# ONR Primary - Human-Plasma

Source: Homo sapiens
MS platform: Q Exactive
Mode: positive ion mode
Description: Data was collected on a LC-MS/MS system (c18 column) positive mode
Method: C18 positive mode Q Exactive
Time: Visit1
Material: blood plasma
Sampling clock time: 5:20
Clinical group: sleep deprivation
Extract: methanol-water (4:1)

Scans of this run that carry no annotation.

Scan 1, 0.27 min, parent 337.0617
| m/z | rel. int. |
|---|---|
| 337.062 | 100 |
| 204.024 | 28 |
| 132.003 | 17 |
| 279.056 | 17 |
| 203.077 | 14 |
| 175.045 | 9 |
| 138.053 | 7 |
| 217.056 | 7 |
| 247.067 | 6 |
| 178.009 | 6 |
| 221.087 | 6 |
| 233.051 | 6 |
| 146.019 | 5 |
| 80.948 | 5 |
| 160.034 | 4 |
| 62.982 | 4 |
| 164.029 | 4 |
| 261.046 | 3 |
| 162.051 | 2 |
| 72.081 | 2 |
| 235.066 | 2 |
| 221.053 | 2 |
| 82.945 | 2 |
| 189.061 | 1 |
| 182.042 | 1 |
| 293.072 | 1 |

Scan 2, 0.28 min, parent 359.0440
| m/z | rel. int. |
|---|---|
| 359.044 | 100 |
| 269.048 | 55 |
| 199.991 | 19 |
| 287.059 | 17 |
| 204.024 | 15 |
| 301.038 | 15 |
| 62.982 | 9 |
| 132.003 | 9 |
| 255.033 | 8 |
| 257.049 | 8 |
| 315.053 | 5 |
| 146.019 | 5 |
| 134.019 | 5 |
| 138.053 | 4 |
| 226.006 | 4 |
| 160.035 | 4 |
| 96.922 | 3 |
| 189.061 | 2 |

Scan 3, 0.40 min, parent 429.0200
| m/z | rel. int. |
|---|---|
| 331.044 | 100 |
| 287.055 | 62 |
| 243.065 | 29 |
| 225.054 | 25 |
| 305.065 | 23 |
| 269.044 | 19 |
| 56.965 | 10 |
| 261.076 | 8 |
| 199.075 | 7 |
| 332.050 | 6 |
| 349.056 | 6 |

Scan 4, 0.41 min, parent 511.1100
| m/z | rel. int. |
|---|---|
| 331.045 | 100 |
| 287.054 | 44 |
| 243.065 | 21 |
| 225.055 | 19 |
| 305.065 | 14 |
| 269.043 | 7 |
| 261.076 | 5 |
| 199.074 | 4 |

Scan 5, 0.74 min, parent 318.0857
| m/z | rel. int. |
|---|---|
| 318.090 | 100 |
| 289.062 | 21 |
| 231.055 | 16 |
| 259.079 | 15 |
| 184.048 | 15 |
| 250.805 | 11 |
| 55.054 | 7 |

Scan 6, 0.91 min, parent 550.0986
| m/z | rel. int. |
|---|---|
| 188.070 | 100 |
| 205.097 | 16 |
| 146.060 | 15 |
| 112.100 | 10 |
| 407.144 | 7 |
| 306.348 | 7 |
| 91.914 | 6 |
| 96.985 | 6 |

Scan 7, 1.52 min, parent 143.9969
| m/z | rel. int. |
|---|---|
| 84.960 | 100 |
| 122.019 | 35 |
| 120.024 | 25 |
| 102.970 | 23 |
| 97.008 | 11 |
| 120.981 | 10 |

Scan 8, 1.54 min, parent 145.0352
| m/z | rel. int. |
|---|---|
| 122.019 | 100 |
| 84.960 | 22 |
| 118.065 | 12 |
| 97.008 | 7 |
| 102.970 | 5 |

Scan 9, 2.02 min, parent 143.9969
| m/z | rel. int. |
|---|---|
| 84.960 | 100 |
| 122.019 | 41 |
| 120.024 | 37 |
| 102.970 | 25 |
| 97.008 | 13 |
| 120.981 | 11 |

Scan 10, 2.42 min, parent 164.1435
| m/z | rel. int. |
|---|---|
| 164.144 | 100 |
| 100.025 | 16 |
| 121.089 | 6 |
| 139.153 | 5 |
| 143.988 | 4 |

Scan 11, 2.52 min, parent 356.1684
| m/z | rel. int. |
|---|---|
| 356.170 | 100 |
| 182.990 | 3 |
| 141.828 | 3 |
| 207.756 | 3 |
| 103.992 | 2 |

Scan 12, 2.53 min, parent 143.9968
| m/z | rel. int. |
|---|---|
| 84.960 | 100 |
| 122.019 | 52 |
| 120.024 | 45 |
| 102.970 | 22 |
| 97.008 | 18 |
| 120.981 | 10 |

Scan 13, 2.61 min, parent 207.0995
| m/z | rel. int. |
|---|---|
| 84.960 | 100 |
| 207.100 | 56 |
| 143.996 | 26 |
| 102.970 | 20 |
| 125.986 | 6 |
| 149.061 | 5 |
| 120.980 | 5 |

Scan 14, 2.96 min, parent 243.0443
| m/z | rel. int. |
|---|---|
| 197.012 | 100 |
| 215.023 | 38 |
| 179.002 | 16 |
| 91.054 | 12 |

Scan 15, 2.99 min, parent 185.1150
| m/z | rel. int. |
|---|---|
| 185.115 | 100 |
| 84.960 | 90 |
| 102.970 | 16 |
| 143.997 | 14 |
| 120.981 | 12 |
| 162.008 | 12 |
| 134.013 | 4 |

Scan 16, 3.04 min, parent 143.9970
| m/z | rel. int. |
|---|---|
| 84.960 | 100 |
| 122.019 | 69 |
| 120.024 | 46 |
| 102.970 | 23 |
| 97.008 | 16 |
| 120.981 | 10 |

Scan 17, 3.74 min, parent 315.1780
| m/z | rel. int. |
|---|---|
| 315.177 | 100 |
| 255.113 | 3 |
| 264.038 | 3 |
| 127.870 | 2 |
| 51.076 | 2 |

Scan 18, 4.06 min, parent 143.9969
| m/z | rel. int. |
|---|---|
| 84.960 | 100 |
| 122.019 | 84 |
| 120.024 | 40 |
| 102.970 | 24 |
| 97.008 | 18 |
| 79.018 | 15 |
| 88.023 | 10 |
| 120.981 | 10 |
| 60.958 | 5 |

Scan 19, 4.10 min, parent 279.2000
| m/z | rel. int. |
|---|---|
| 279.204 | 100 |
| 80.948 | 32 |
| 246.186 | 5 |
| 242.245 | 5 |
| 168.081 | 4 |
| 270.336 | 4 |
| 164.069 | 4 |
| 62.899 | 4 |
| 68.965 | 3 |

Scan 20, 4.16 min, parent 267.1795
| m/z | rel. int. |
|---|---|
| 267.178 | 100 |
| 207.147 | 11 |
| 225.112 | 11 |
| 83.022 | 10 |
| 94.122 | 6 |

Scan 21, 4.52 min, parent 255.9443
| m/z | rel. int. |
|---|---|
| 232.928 | 100 |
| 199.148 | 51 |
| 159.117 | 43 |
| 176.938 | 42 |
| 250.939 | 39 |
| 147.117 | 39 |
| 204.933 | 37 |
| 145.101 | 32 |
| 161.131 | 29 |
| 238.217 | 25 |

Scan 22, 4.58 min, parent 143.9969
| m/z | rel. int. |
|---|---|
| 84.960 | 100 |
| 122.019 | 78 |
| 79.018 | 36 |
| 121.966 | 33 |
| 120.024 | 30 |
| 88.023 | 29 |
| 102.970 | 21 |
| 97.008 | 14 |
| 120.981 | 13 |
| 60.958 | 9 |
| 62.929 | 7 |

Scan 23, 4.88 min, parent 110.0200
| m/z | rel. int. |
|---|---|
| 87.004 | 100 |
| 96.009 | 12 |
| 67.055 | 6 |

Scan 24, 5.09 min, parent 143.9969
| m/z | rel. int. |
|---|---|
| 84.960 | 100 |
| 121.966 | 96 |
| 122.019 | 84 |
| 79.018 | 69 |
| 88.023 | 53 |
| 120.023 | 25 |
| 102.970 | 21 |
| 62.930 | 16 |
| 97.008 | 16 |
| 120.965 | 11 |
| 70.013 | 10 |
| 103.956 | 10 |
| 120.981 | 9 |
| 56.965 | 9 |
| 60.958 | 8 |

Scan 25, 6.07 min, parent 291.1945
| m/z | rel. int. |
|---|---|
| 249.185 | 100 |
| 291.193 | 76 |
| 57.071 | 6 |
| 90.912 | 5 |

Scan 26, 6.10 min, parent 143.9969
| m/z | rel. int. |
|---|---|
| 79.018 | 100 |
| 88.023 | 75 |
| 121.966 | 43 |
| 84.960 | 28 |
| 122.019 | 19 |
| 70.013 | 13 |
| 56.965 | 11 |
| 62.929 | 7 |
| 102.970 | 6 |
| 120.981 | 6 |
| 120.023 | 5 |
| 60.958 | 4 |

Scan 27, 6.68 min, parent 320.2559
| m/z | rel. int. |
|---|---|
| 320.257 | 100 |
| 80.948 | 9 |
| 274.853 | 6 |
| 258.154 | 6 |
| 259.195 | 6 |
| 50.074 | 5 |

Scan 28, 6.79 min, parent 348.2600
| m/z | rel. int. |
|---|---|
| 151.039 | 100 |
| 179.070 | 20 |
| 329.248 | 19 |
| 152.042 | 11 |
| 348.261 | 10 |
| 161.060 | 8 |
| 330.250 | 6 |
| 133.065 | 6 |
| 131.086 | 5 |
| 83.086 | 5 |
| 175.075 | 4 |
| 69.070 | 4 |

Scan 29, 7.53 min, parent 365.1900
| m/z | rel. int. |
|---|---|
| 301.146 | 100 |
| 319.156 | 90 |
| 299.130 | 26 |
| 281.119 | 26 |
| 279.104 | 15 |
| 283.134 | 12 |
| 302.150 | 8 |
| 337.167 | 7 |
| 297.115 | 7 |
| 72.938 | 6 |
| 342.173 | 6 |
| 90.948 | 6 |
| 320.161 | 5 |

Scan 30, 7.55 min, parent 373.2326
| m/z | rel. int. |
|---|---|
| 373.232 | 100 |
| 74.761 | 4 |
| 100.398 | 4 |
| 103.520 | 4 |
| 50.044 | 3 |
